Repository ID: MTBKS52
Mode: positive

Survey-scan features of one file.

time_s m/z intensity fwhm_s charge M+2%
934 664.679 2.7e1 22 - -
934 570.486 1.5e1 5 - -
934 483.472 1.4e1 7 - -
934 706.713 1.3e1 4 - -
934 102.095 9.4e0 8 - -
934 574.535 3.4e1 4 - -
934 581.574 3.2e1 5 - -
934 635.628 2.8e1 4 - -
934 572.524 2.8e1 7 - -
934 542.572 2.0e1 10 - -
934 611.633 1.9e1 8 - -
934 663.654 1.6e1 3 - -
934 490.446 9.1e0 5 - -
935 569.584 1.7e1 4 - -
935 584.505 1.6e1 3 - -
935 691.705 1.3e1 4 - -
935 512.517 3.5e1 19 - -
935 103.959 2.4e1 9 - -
935 114.017 1.7e1 14 - -
935 136.025 1.5e1 8 - -
936 594.602 4.9e1 5 - -
936 524.514 4.4e1 6 - -
936 284.914 3.3e1 23 - -
936 645.609 3.3e1 7 - -
936 595.594 3.2e1 16 - -
936 646.625 3.2e1 9 - -
936 498.499 2.9e1 9 - -
936 507.484 1.7e1 6 - -
936 570.602 1.6e1 5 - -
936 509.497 1.6e1 3 - -
936 167.992 1.6e1 6 - -
936 113.968 1.3e1 6 - -
936 302.902 1.3e1 8 - -
936 102.129 1.3e1 14 - -
936 217.113 1.0e1 8 - -
936 170.100 9.1e0 6 - -
936 171.149 8.8e0 3 - -
936 522.499 4.1e1 6 - -
936 146.986 3.5e1 14 - -
936 443.339 2.0e1 6 - -
936 547.496 1.9e1 8 - -
936 670.629 1.8e1 3 - -
936 625.635 1.5e1 4 - -
937 385.352 4.3e1 4 - -
937 520.485 3.8e1 15 - -
937 632.616 3.8e1 5 1 -
937 617.430 3.2e1 5 1 -
937 541.547 2.8e1 4 - -
937 600.423 2.2e1 5 - -
937 514.543 1.7e1 5 - -
937 500.515 1.4e1 3 - -
937 182.970 5.2e1 25 - -
937 145.959 4.0e1 4 - -
937 539.542 3.9e1 14 - -
937 607.597 3.4e1 5 - -
937 496.484 3.2e1 9 - -
937 408.356 2.8e1 3 - -
937 628.576 2.7e1 3 - -
937 494.466 2.3e1 9 - -
938 596.609 4.9e1 9 - -
938 638.665 3.2e1 9 - -
938 560.520 3.1e1 9 - -
938 100.960 1.8e1 13 - -
938 244.892 1.6e1 3 - -
938 112.088 1.6e1 10 - -
938 147.958 1.4e1 3 - -
938 383.271 1.2e1 4 - -
938 611.621 2.1e1 4 - -
938 545.487 1.4e1 4 - -
939 524.526 4.0e1 14 - -
939 650.660 3.9e1 4 - -
939 534.509 3.5e1 8 - -
939 619.606 2.9e1 5 - -
939 603.561 2.5e1 4 - -
939 542.563 2.1e1 5 - -
939 651.673 1.9e1 4 - -
939 530.466 1.3e1 9 - -
939 335.286 1.2e1 5 - -
939 663.482 1.0e1 5 - -
939 185.989 1.0e1 5 - -
939 783.566 2.8e1 4 - -
939 453.789 2.1e1 7 - -
939 714.686 2.0e1 6 - -
939 584.615 2.0e1 4 - -
939 680.718 1.5e1 5 - -
939 533.495 1.4e1 3 - -
939 487.379 9.3e0 5 - -
940 604.586 5.1e1 6 - -
940 630.601 3.7e1 18 - -
940 574.538 3.1e1 4 - -
940 621.623 2.5e1 7 - -
940 511.502 2.0e1 4 - -
940 708.743 1.5e1 4 - -
940 648.645 4.3e1 18 - -
940 615.566 2.1e1 4 - -
940 466.434 1.6e1 5 - -
941 385.346 4.2e1 5 - -
941 660.639 3.5e1 6 - -
941 165.993 2.9e1 10 - -
941 617.597 2.8e1 9 - -
941 453.799 1.8e1 5 - -
941 671.620 1.7e1 4 - -
941 521.493 1.3e1 4 - -
941 102.131 1.3e1 6 - -
941 594.604 4.8e1 4 - -
941 605.583 3.6e1 8 - -
941 628.585 2.9e1 6 - -
941 581.589 2.7e1 3 - -
941 556.586 2.1e1 4 - -
941 625.655 1.8e1 4 - -
941 542.572 1.8e1 3 - -
941 529.562 9.1e0 11 - -
942 186.985 5.0e1 8 - -
942 600.550 3.7e1 9 - -
942 429.410 3.0e1 9 - -
942 649.637 2.9e1 5 - -
942 546.494 2.7e1 7 - -
942 696.663 2.3e1 3 - -
942 480.448 1.6e1 5 - -
942 497.487 1.4e1 7 - -
942 540.551 4.7e1 25 - -
942 146.980 3.2e1 8 - -
942 686.652 2.5e1 6 - -
942 563.542 2.4e1 3 - -
942 599.522 1.6e1 5 - -
942 101.969 1.1e1 10 - -
942 105.958 9.1e0 10 - -
943 664.669 3.7e1 3 - -
943 494.478 2.7e1 4 - -
943 508.485 2.7e1 4 - -
943 284.918 2.7e1 4 - -
943 688.669 2.3e1 6 - -
943 927.244 1.9e1 6 - -
943 380.335 1.6e1 3 - -
943 622.636 4.9e1 6 - -
943 616.582 4.1e1 7 - -
943 245.884 3.3e1 5 - -
943 413.274 2.3e1 6 - -
943 489.335 1.7e1 6 - -
943 655.593 1.4e1 7 - -
944 590.573 5.0e1 8 - -
944 638.649 4.1e1 3 - -
944 609.616 3.3e1 10 - -
944 635.624 3.3e1 8 - -
944 569.589 2.8e1 6 - -
944 528.564 2.5e1 3 - -
944 391.291 1.6e1 7 - -
944 533.492 1.4e1 5 - -
944 702.542 1.2e1 6 - -
944 589.548 2.9e1 8 - -
944 535.499 2.3e1 4 - -
944 601.560 2.2e1 3 - -
944 657.609 1.8e1 3 - -
944 445.324 1.5e1 5 - -
945 634.629 5.1e1 6 - -
945 526.532 3.8e1 9 - -
945 537.520 3.0e1 14 - -
945 621.606 3.0e1 3 - -
945 640.580 2.2e1 5 - -
945 615.575 1.9e1 4 - -
945 102.128 1.7e1 8 - -
945 429.423 1.2e1 7 - -
945 149.938 1.0e1 5 - -
945 508.495 3.8e1 7 - -
945 937.588 3.6e1 7 - -
945 546.513 3.4e1 4 - -
945 182.198 2.6e1 3 - -
945 631.587 2.3e1 11 - -
945 245.887 2.3e1 10 - -
945 542.564 2.2e1 4 - -
945 558.510 2.1e1 5 - -
945 684.632 2.1e1 3 - -
945 932.639 1.9e1 6 - -
945 671.633 1.6e1 2 - -
946 602.570 4.4e1 25 - -
946 630.603 3.3e1 4 - -
946 533.481 1.8e1 7 - -
946 470.467 1.8e1 6 - -
946 504.460 1.3e1 5 - -
946 335.287 1.2e1 3 - -
946 785.593 1.0e1 7 - -
946 646.633 4.3e1 10 - -
946 588.550 4.3e1 13 - -
946 567.571 3.7e1 9 - -
946 637.650 3.0e1 8 - -
946 617.573 2.9e1 6 - -
946 514.530 2.4e1 8 - -
946 686.676 2.0e1 4 - -
946 559.495 1.3e1 2 - -
947 548.525 4.2e1 18 - -
947 581.581 3.1e1 4 - -
947 692.678 2.9e1 5 - -
947 715.204 2.4e1 12 - -
947 573.507 2.2e1 4 - -
947 645.612 2.0e1 5 - -
947 938.585 2.0e1 6 - -
947 487.359 1.7e1 5 - -
947 619.445 1.6e1 4 - -
947 507.480 1.1e1 4 - -
947 630.595 4.8e1 18 - -
